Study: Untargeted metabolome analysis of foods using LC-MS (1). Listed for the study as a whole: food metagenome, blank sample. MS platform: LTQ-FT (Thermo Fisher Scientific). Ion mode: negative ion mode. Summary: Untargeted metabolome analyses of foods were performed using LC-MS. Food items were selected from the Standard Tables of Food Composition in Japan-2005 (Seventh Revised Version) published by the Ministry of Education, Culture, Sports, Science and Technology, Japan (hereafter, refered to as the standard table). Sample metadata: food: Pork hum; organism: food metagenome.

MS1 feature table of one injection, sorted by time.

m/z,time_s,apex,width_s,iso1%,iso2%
613.696,4216,1.5e4,24,-,-
671.969,4216,1.5e4,28,-,-
751.778,4216,1.4e4,22,-,-
560.762,4216,1.3e4,22,-,-
483.724,4216,1.3e4,24,-,-
1103.475,4216,1.3e4,26,62,34
519.590,4216,1.2e4,22,57,-
765.465,4216,1.2e4,22,43,-
1130.540,4218,6.9e4,24,-,-
1365.776,4218,2.2e4,15,77,-
1165.521,4218,2.1e4,24,54,-
222.717,4218,2.0e4,19,-,-
828.440,4218,1.9e4,17,45,-
1295.684,4218,1.7e4,18,84,-
846.079,4218,1.7e4,24,-,-
839.173,4218,1.6e4,26,-,-
518.093,4218,1.4e4,20,-,-
1158.580,4218,1.3e4,21,-,-
1354.019,4218,1.2e4,30,-,-
1173.697,4218,1.2e4,17,59,-
1343.904,4218,1.2e4,21,-,-
480.174,4218,1.2e4,22,-,-
222.918,4218,1.2e4,13,-,-
947.523,4220,7.4e4,19,56,15
1077.676,4220,1.7e4,15,95,-
407.175,4220,1.7e4,39,31,-
1379.781,4222,1.6e4,15,96,-
833.432,4222,1.6e4,21,54,-
1129.543,4227,2.2e4,17,-,-
983.524,4229,2.4e4,20,48,-
1029.530,4231,7.4e4,24,57,22
611.284,4233,7.7e4,22,26,5
311.223,4233,2.9e4,24,23,-
1019.501,4233,1.4e4,22,51,-
835.449,4235,1.4e4,15,49,-
1055.509,4237,2.0e4,17,51,-
997.502,4240,2.0e4,13,50,-
923.502,4242,4.8e4,15,40,14
1221.720,4242,1.5e4,13,81,24
181.072,4244,1.2e4,39,-,-
1091.566,4246,5.7e4,20,60,19
972.480,4246,5.2e4,20,53,14
1055.417,4246,2.2e4,8,53,27
999.518,4246,1.7e4,25,62,34
191.103,4246,1.6e4,13,-,-
1039.445,4246,1.5e4,22,47,-
977.473,4248,4.1e4,22,53,15
955.534,4248,1.7e4,20,61,22
1007.463,4250,1.9e4,22,42,18
1163.492,4253,2.3e4,16,69,32
763.427,4257,3.9e4,19,39,-
1401.637,4262,1.5e4,15,65,-
1025.495,4270,1.7e4,17,58,24
1083.538,4277,1.8e4,18,59,18
1023.516,4277,1.4e4,18,58,-
1153.546,4290,5.1e4,17,64,22
433.227,4297,5.3e4,67,22,7
1001.497,4297,1.3e4,16,46,-
931.482,4299,5.4e4,23,54,26
829.414,4299,3.6e4,19,45,26
975.517,4299,2.6e4,19,60,16
580.326,4306,6.9e4,24,30,4
463.329,4311,3.0e4,17,23,-
779.459,4318,4.0e4,20,43,11
1120.626,4325,1.2e4,28,-,-
1100.529,4327,4.7e4,23,58,25
1097.554,4327,4.4e4,25,62,24
1219.613,4327,4.0e4,18,66,26
1105.520,4327,2.9e4,25,53,25
519.215,4327,1.8e4,28,-,-
885.435,4327,1.6e4,16,48,-
1038.498,4327,1.5e4,18,24,-
677.029,4327,1.5e4,30,-,-
747.094,4327,1.5e4,28,-,-
516.976,4327,1.4e4,30,-,-
1167.492,4327,1.3e4,23,60,25
1124.129,4327,1.2e4,32,-,-
1083.476,4329,2.5e4,21,-,-
964.837,4329,2.2e4,25,-,-
962.255,4329,2.1e4,23,-,-
517.720,4329,1.8e4,28,-,-
614.745,4329,1.8e4,28,-,-
562.956,4329,1.8e4,28,-,-
562.076,4329,1.7e4,30,-,-
967.433,4329,1.7e4,25,-,-
1135.510,4329,1.6e4,25,47,21
1051.550,4329,1.6e4,23,74,21
959.687,4329,1.5e4,25,-,-
612.651,4329,1.4e4,28,-,-
561.199,4329,1.3e4,25,-,-
675.756,4329,1.3e4,30,-,-
560.324,4329,1.3e4,25,-,-
673.226,4329,1.2e4,30,-,-
1083.496,4331,6.8e4,25,44,-
843.105,4331,2.0e4,28,-,-
750.212,4331,1.7e4,30,-,-
748.649,4331,1.3e4,28,-,-
1163.490,4336,4.6e4,16,73,26
1153.544,4346,2.0e4,15,65,27
492.127,4364,2.0e4,47,16,-
490.130,4364,1.9e4,130,-,-
611.284,4364,1.4e4,27,25,-
329.233,4373,7.7e4,22,19,-
985.501,4381,2.3e4,17,50,-
1031.506,4383,3.9e4,17,45,22
721.364,4383,3.6e4,17,38,-
1237.581,4385,2.6e4,16,77,33
287.048,4385,2.1e4,14,-,-
503.150,4390,5.0e4,22,30,-
614.746,4390,2.7e4,26,-,-
962.255,4390,2.7e4,26,-,-
517.720,4390,2.7e4,26,-,-
519.215,4390,2.5e4,26,29,-
750.212,4390,2.4e4,29,-,-
562.076,4390,2.4e4,31,-,-
677.029,4390,2.0e4,29,-,-
747.094,4390,2.0e4,31,-,-
673.226,4390,1.7e4,31,-,-
628.014,4392,7.7e4,29,38,61
844.115,4392,6.7e4,19,53,24
964.838,4392,3.0e4,26,-,-
843.105,4392,2.7e4,29,-,-
562.956,4392,2.5e4,29,-,-
967.434,4392,2.4e4,26,-,-
854.144,4392,2.2e4,12,43,-
959.687,4392,2.2e4,26,-,-
516.975,4392,2.1e4,26,-,-
612.651,4392,2.1e4,29,-,-
376.944,4392,1.9e4,22,-,-
675.756,4392,1.9e4,26,-,-
561.199,4392,1.7e4,31,-,-
560.324,4392,1.7e4,29,-,-
563.839,4392,1.6e4,31,-,-
610.570,4392,1.5e4,26,-,-
378.941,4392,1.3e4,17,-,-
839.169,4392,1.3e4,26,-,-
481.136,4392,1.3e4,26,-,-
287.048,4394,2.3e4,8,23,43
1124.129,4394,1.8e4,26,-,-
1127.654,4394,1.6e4,27,-,-
1122.374,4394,1.5e4,26,-,-
847.078,4394,1.3e4,31,-,-
966.134,4394,1.2e4,24,-,-
1120.625,4396,1.9e4,29,-,-
748.649,4396,1.9e4,29,-,-
1143.554,4396,1.6e4,15,58,-
251.074,4396,1.3e4,26,-,-
891.474,4398,1.4e4,18,58,-
809.432,4407,3.2e4,21,44,15
327.218,4431,1.7e4,34,19,-
985.501,4434,4.7e4,18,56,-
309.207,4434,3.8e4,40,17,-
939.494,4434,3.8e4,18,50,19
957.460,4439,3.1e4,22,50,25
1103.565,4442,2.4e4,20,59,23
1005.482,4449,3.1e4,17,53,-
969.501,4451,3.6e4,30,54,21
251.071,4458,3.6e4,40,-,-
474.263,4458,3.0e4,20,22,-
1083.538,4458,1.2e4,32,60,-
852.561,4464,4.0e4,285,46,14
498.263,4469,4.0e4,20,23,-
311.223,4476,7.3e4,45,17,2
893.491,4478,1.9e4,29,56,16
767.615,4481,2.1e4,19,49,12
491.362,4483,2.4e4,32,27,31
441.370,4491,1.5e4,32,27,-
251.071,4501,2.5e4,62,-,-
762.509,4506,1.3e4,62,-,-
633.401,4514,1.4e4,20,43,-
761.505,4519,3.0e4,60,-,-
927.450,4528,1.3e4,20,53,-
937.478,4531,5.0e4,17,52,16
973.531,4533,1.2e4,12,53,17
464.231,4545,3.2e4,364,13,-
311.223,4548,2.2e4,42,21,-
309.207,4548,1.6e4,23,20,-
464.733,4561,1.5e4,337,10,-
474.263,4573,4.4e4,20,24,-
1021.538,4576,1.4e4,20,60,18
679.406,4588,2.5e4,22,43,9
669.377,4588,1.4e4,20,38,36
815.480,4588,1.4e4,22,44,14
1267.812,4588,1.3e4,15,85,31
309.207,4608,2.4e4,25,19,-
1029.527,4616,3.4e4,20,59,21
581.241,4635,3.7e4,20,36,6
975.471,4641,3.7e4,18,55,30
723.380,4643,5.7e4,17,35,42
492.127,4643,2.7e4,95,-,-
677.375,4643,1.6e4,17,29,-
450.263,4645,5.1e4,23,19,-
490.130,4668,2.5e4,162,5,-
649.466,4682,1.9e4,18,47,-
627.484,4682,1.8e4,16,39,-
295.228,4687,1.5e4,25,21,-
408.252,4689,1.7e4,20,20,-
749.448,4708,1.2e4,17,40,10
878.576,4713,2.3e4,355,54,14
823.448,4715,5.1e4,20,42,12
444.333,4720,6.2e4,27,24,-
710.557,4722,2.4e4,24,39,7
712.573,4727,3.1e4,19,44,8
524.278,4727,3.1e4,18,31,-
562.315,4732,2.3e4,34,-,-
1001.564,4747,5.9e4,16,54,16
303.233,4747,3.1e4,20,17,-
699.381,4747,1.3e4,20,31,-
953.563,4757,6.8e4,16,47,15
279.233,4757,3.3e4,21,20,-
631.385,4772,3.6e4,21,42,9
999.517,4782,1.2e4,20,55,21
586.315,4790,3.4e4,29,29,6
483.381,4799,2.8e4,30,27,-
375.185,4799,1.6e4,12,-,-
470.349,4802,7.2e4,23,25,4
736.572,4802,3.5e4,19,47,11
315.254,4802,1.7e4,21,19,-
512.300,4804,1.6e4,33,21,-
925.629,4811,3.9e4,16,47,17
500.266,4813,1.2e4,20,28,-
303.233,4820,6.2e4,22,22,-
682.357,4820,1.2e4,24,42,-
1023.544,4822,1.8e4,22,55,16
1017.594,4826,4.2e4,20,52,16
793.439,4833,1.8e4,20,47,14
279.233,4840,4.4e4,11,-,-
576.203,4840,2.4e4,9,-,-
492.127,4840,1.7e4,14,-,-
476.266,4840,1.6e4,14,37,-
993.595,4842,3.8e4,24,61,19
562.956,4844,1.4e4,63,-,-
1430.849,4847,2.6e4,13,72,30
279.233,4849,5.7e4,16,19,-
975.544,4849,1.7e4,22,51,-
476.267,4851,1.3e4,16,38,-
1130.662,4855,7.6e4,16,56,20
653.375,4860,4.7e4,18,30,6
689.352,4860,2.1e4,21,31,30
593.273,4865,1.7e4,37,25,-
538.315,4892,1.3e4,39,-,-
892.555,4902,1.7e4,102,-,-
552.367,4909,2.0e4,132,-,-
529.422,4912,4.5e4,33,29,-
759.432,4935,2.7e4,23,46,8
434.268,4947,1.5e4,28,23,-
464.278,4947,1.2e4,25,25,-
1053.596,4957,4.7e4,15,56,19
502.294,4977,5.5e4,22,24,3
725.396,4984,2.3e4,34,34,13
653.497,4994,1.6e4,19,39,-
315.249,4994,1.5e4,16,17,-
631.515,4997,2.3e4,17,46,-
808.571,5001,1.6e4,21,45,13
544.268,5012,1.2e4,30,35,-
538.315,5017,6.9e4,46,24,-
502.294,5017,3.6e4,24,23,4
422.268,5020,4.5e4,27,25,-
786.528,5020,1.5e4,22,43,-
520.268,5022,2.6e4,39,27,-
526.294,5035,1.8e4,23,33,-
1005.595,5069,1.2e4,21,62,19
462.299,5071,2.1e4,28,27,-
909.534,5087,1.3e4,420,52,17
490.130,5103,3.2e4,48,-,-
923.514,5105,1.5e4,183,-,-
615.315,5115,1.5e4,23,30,33
492.127,5118,3.4e4,48,-,-
579.339,5118,3.4e4,20,29,4
625.344,5118,3.1e4,23,26,7
784.448,5118,1.2e4,48,-,-
568.268,5125,2.4e4,37,30,-
255.233,5133,1.5e4,13,-,-
1032.625,5140,2.0e4,20,57,19
255.233,5140,1.8e4,16,17,-
498.380,5142,3.4e4,29,27,3
612.331,5149,2.2e4,39,-,-
971.611,5157,3.0e4,24,51,15
460.283,5164,1.6e4,31,22,-
544.268,5172,6.5e4,37,23,3
504.310,5172,4.8e4,46,-,-
1083.664,5174,1.9e4,36,58,18
556.299,5174,1.2e4,49,29,-
814.560,5179,4.1e4,21,46,12
997.627,5179,3.9e4,26,49,17
295.228,5181,4.2e4,24,17,-
554.302,5183,3.9e4,44,-,-
448.283,5183,3.8e4,29,21,-
579.339,5198,2.1e4,22,31,-
625.344,5198,1.7e4,19,33,-
762.455,5205,1.6e4,122,-,-
1045.627,5212,1.2e4,23,66,-
761.451,5217,3.6e4,131,-,-
1071.644,5217,1.3e4,25,63,18
578.302,5222,3.1e4,46,27,-
1063.602,5224,1.4e4,39,-,-
814.560,5226,1.8e4,30,56,-
433.236,5228,2.6e4,48,27,-
521.272,5230,3.1e4,46,-,-
277.217,5237,2.0e4,32,20,-
460.283,5239,1.3e4,30,24,-
313.239,5246,1.3e4,28,20,-
605.354,5253,1.6e4,24,35,-
651.359,5256,1.7e4,22,34,-
743.495,5268,1.3e4,130,44,-
607.370,5271,1.4e4,21,31,-
784.448,5276,1.5e4,54,49,71
1013.532,5284,1.9e4,21,50,21
281.249,5301,1.7e4,33,21,-
1007.611,5308,5.6e4,23,59,18
295.228,5310,4.5e4,23,-,-
1057.628,5317,1.9e4,20,59,23
1333.897,5317,1.8e4,20,79,28
1073.637,5340,5.0e4,42,60,29
608.357,5340,1.5e4,57,-,-
581.321,5340,1.5e4,57,-,-
816.577,5366,2.7e4,22,52,10
981.508,5386,3.7e4,20,56,18
570.284,5394,2.6e4,49,30,-
955.616,5404,5.2e4,39,46,15
297.244,5404,3.3e4,27,20,-
436.277,5404,2.1e4,15,-,-
408.276,5404,1.4e4,10,-,-
830.558,5418,1.4e4,52,41,-
618.363,5418,1.2e4,42,-,-
843.105,5421,1.5e4,54,-,-
964.836,5423,1.7e4,49,-,-
962.256,5423,1.7e4,52,-,-
562.955,5423,1.6e4,49,-,-
959.690,5423,1.3e4,47,-,-
750.211,5423,1.2e4,54,-,-
561.200,5423,1.2e4,49,-,-
436.274,5425,2.0e4,57,43,-
517.721,5425,1.5e4,47,-,-
614.744,5425,1.4e4,49,-,-
673.227,5425,1.2e4,54,-,-
1332.850,5428,1.9e4,39,77,-
895.555,5435,2.5e4,54,-,-
436.292,5439,1.5e4,42,-,-
844.539,5439,1.3e4,62,56,-
1118.699,5448,1.3e4,19,55,23
727.412,5454,1.3e4,24,45,12
505.302,5468,2.7e4,22,24,-
614.346,5486,4.2e4,53,27,-
596.292,5504,3.2e4,83,-,-
877.605,5529,7.3e4,35,41,11
504.310,5529,1.8e4,40,26,-
466.294,5601,1.6e4,35,-,-
948.590,5609,1.4e4,64,35,-
530.287,5611,1.2e4,80,30,-
947.586,5616,2.8e4,64,-,-
980.645,5618,2.6e4,24,47,14
1388.916,5620,5.1e4,39,80,35
784.449,5626,3.4e4,10,37,62
492.127,5626,3.1e4,10,-,-
490.130,5626,2.7e4,10,22,-
455.278,5666,1.2e4,36,25,37
784.448,5673,6.3e4,23,47,65
490.130,5673,5.8e4,25,17,105
494.124,5673,1.9e4,23,17,14
717.471,5683,5.8e4,42,-,-
719.468,5683,1.7e4,42,36,7
480.970,5686,2.0e4,73,10,-
718.475,5694,2.2e4,42,-,-
550.141,5713,1.3e4,64,18,-
494.124,5715,1.9e4,61,-,-
491.133,5715,1.2e4,16,11,94
490.130,5730,7.1e4,58,-,-
492.127,5733,6.4e4,58,-,-
454.153,5733,1.2e4,43,-,-
784.448,5738,7.6e4,43,39,64
531.344,5760,1.4e4,23,28,-
929.637,5771,2.9e4,58,52,-
910.640,5783,1.7e4,30,51,15
445.317,5783,1.2e4,32,27,-
481.294,5785,2.8e4,30,25,32
281.249,5785,1.5e4,23,20,-
788.508,5796,4.1e4,129,42,10
784.448,5798,3.4e4,9,48,-
490.130,5798,3.0e4,9,16,102
715.456,5811,1.9e4,88,43,30
725.485,5816,1.7e4,93,48,-
462.299,5828,5.2e4,86,22,1
595.289,5865,1.8e4,149,-,-
785.451,5883,6.2e4,15,-,-
798.428,5883,1.3e4,15,51,58
794.477,5886,1.7e4,12,46,42
1078.769,5886,1.6e4,15,96,44
494.124,5933,2.4e4,90,-,-
550.141,5955,1.7e4,87,-,-
552.138,5980,1.2e4,77,22,21
575.144,5990,1.4e4,10,-,-
788.440,5997,3.8e4,20,52,7
798.427,5997,2.1e4,35,44,69
454.153,5997,2.1e4,90,18,64
782.452,5997,1.6e4,25,48,-
1088.797,5999,4.5e4,17,72,27
732.378,5999,3.8e4,17,36,60
804.506,5999,3.3e4,17,40,8
1026.698,5999,3.0e4,15,67,40
